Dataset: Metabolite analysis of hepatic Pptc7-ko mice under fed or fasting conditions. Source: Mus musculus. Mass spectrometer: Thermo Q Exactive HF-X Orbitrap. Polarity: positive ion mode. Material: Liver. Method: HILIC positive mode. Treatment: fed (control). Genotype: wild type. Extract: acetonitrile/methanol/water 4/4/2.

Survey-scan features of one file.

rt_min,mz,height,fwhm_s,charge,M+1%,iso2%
10.96,145.061,1.2e6,4,-,-,-
10.96,230.247,6.7e5,26,-,-,-
10.96,351.058,4.0e5,4,-,-,-
10.96,261.144,3.9e5,5,-,-,-
10.96,109.076,3.0e5,12,-,-,-
10.98,124.087,3.0e6,16,1,6,-
10.98,247.093,2.6e6,7,-,-,-
10.98,148.097,2.0e6,7,1,8,-
10.98,130.086,1.8e6,5,-,-,-
10.98,242.115,1.2e6,4,-,-,-
10.98,168.076,7.1e5,11,-,-,-
10.98,274.104,3.9e5,5,-,-,-
10.98,318.154,3.8e5,5,-,-,-
10.98,164.082,3.7e5,10,-,-,-
10.98,401.214,2.3e6,11,1,18,-
10.98,353.111,2.2e6,3,1,10,-
10.98,234.133,2.1e6,5,1,11,-
10.98,258.109,1.9e6,4,1,11,-
10.98,717.114,1.4e6,4,1,29,-
10.98,335.073,1.4e6,5,1,9,-
10.98,504.024,1.1e6,4,-,-,-
10.98,392.148,7.7e5,5,1,21,-
10.98,323.144,7.5e5,3,-,-,-
10.98,118.123,6.6e5,13,-,-,-
10.98,386.026,5.8e5,4,-,-,-
10.98,689.064,5.7e5,4,1,19,-
10.98,190.107,5.5e5,6,-,-,-
10.98,318.300,3.8e5,26,-,-,-
10.98,213.123,3.8e5,17,-,-,-
10.98,405.143,3.6e5,5,-,-,-
10.99,117.066,3.0e6,6,-,-,-
10.99,266.088,2.1e6,5,1,9,-
10.99,129.066,1.7e6,8,-,-,-
10.99,351.096,7.1e5,4,-,-,-
10.99,146.081,6.9e5,19,-,-,-
10.99,243.145,6.5e5,4,-,-,-
10.99,688.136,5.2e5,4,1,22,-
10.99,392.033,4.8e5,4,-,-,-
10.99,448.029,4.7e5,5,-,-,-
10.99,317.178,4.4e5,4,-,-,-
